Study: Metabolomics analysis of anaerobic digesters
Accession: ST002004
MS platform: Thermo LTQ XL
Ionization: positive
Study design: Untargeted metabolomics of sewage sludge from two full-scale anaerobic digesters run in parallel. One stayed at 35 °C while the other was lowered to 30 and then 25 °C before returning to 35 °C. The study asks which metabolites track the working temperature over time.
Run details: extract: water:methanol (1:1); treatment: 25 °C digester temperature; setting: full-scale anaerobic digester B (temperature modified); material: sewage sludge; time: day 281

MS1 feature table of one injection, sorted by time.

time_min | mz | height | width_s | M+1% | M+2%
15.64 | 158.986 | 1.6e4 | 12 | - | -
15.64 | 301.983 | 9.0e3 | 12 | - | -
15.66 | 98.975 | 2.3e4 | 4 | - | -
15.67 | 166.114 | 1.8e4 | 16 | - | -
15.67 | 455.348 | 1.2e4 | 14 | - | -
15.69 | 90.525 | 2.1e4 | 4 | - | -
15.69 | 256.948 | 1.6e4 | 8 | - | -
15.69 | 157.998 | 1.2e4 | 8 | - | -
15.69 | 194.525 | 1.1e4 | 10 | - | -
15.69 | 567.328 | 1.0e4 | 8 | - | -
15.69 | 223.010 | 9.3e3 | 14 | - | -
15.69 | 163.132 | 8.9e3 | 9 | - | -
15.73 | 180.950 | 1.3e4 | 20 | - | -
15.73 | 200.033 | 1.0e4 | 10 | - | -
15.73 | 239.106 | 9.0e3 | 13 | - | -
15.73 | 164.098 | 8.6e3 | 9 | - | -
15.75 | 105.042 | 2.1e4 | 6 | - | -
15.75 | 199.180 | 1.3e4 | 15 | - | -
15.75 | 196.918 | 9.5e3 | 9 | - | -
15.76 | 104.992 | 2.4e4 | 12 | - | -
15.76 | 59.047 | 1.1e4 | 120 | - | -
15.76 | 98.965 | 9.7e3 | 15 | - | -
15.76 | 143.964 | 9.4e3 | 9 | - | -
15.78 | 165.109 | 2.6e5 | 34 | - | -
15.78 | 112.896 | 1.6e4 | 21 | - | -
15.78 | 117.113 | 1.3e4 | 44 | - | -
15.78 | 141.965 | 9.8e3 | 8 | - | -
15.78 | 280.930 | 9.0e3 | 4 | - | -
15.81 | 320.978 | 9.4e3 | 9 | - | -
15.81 | 223.010 | 8.9e3 | 23 | - | -
15.84 | 139.989 | 1.3e4 | 34 | - | -
15.84 | 286.106 | 1.2e4 | 14 | - | -
15.84 | 166.115 | 1.0e4 | 14 | - | -
15.84 | 303.068 | 8.9e3 | 14 | - | -
15.84 | 158.153 | 8.1e3 | 5 | - | -
15.85 | 146.099 | 1.2e4 | 18 | - | -
15.85 | 59.073 | 9.9e3 | 66 | - | -
15.85 | 82.970 | 9.6e3 | 22 | - | -
15.85 | 203.001 | 9.2e3 | 4 | - | -
15.85 | 90.525 | 8.3e3 | 6 | - | -
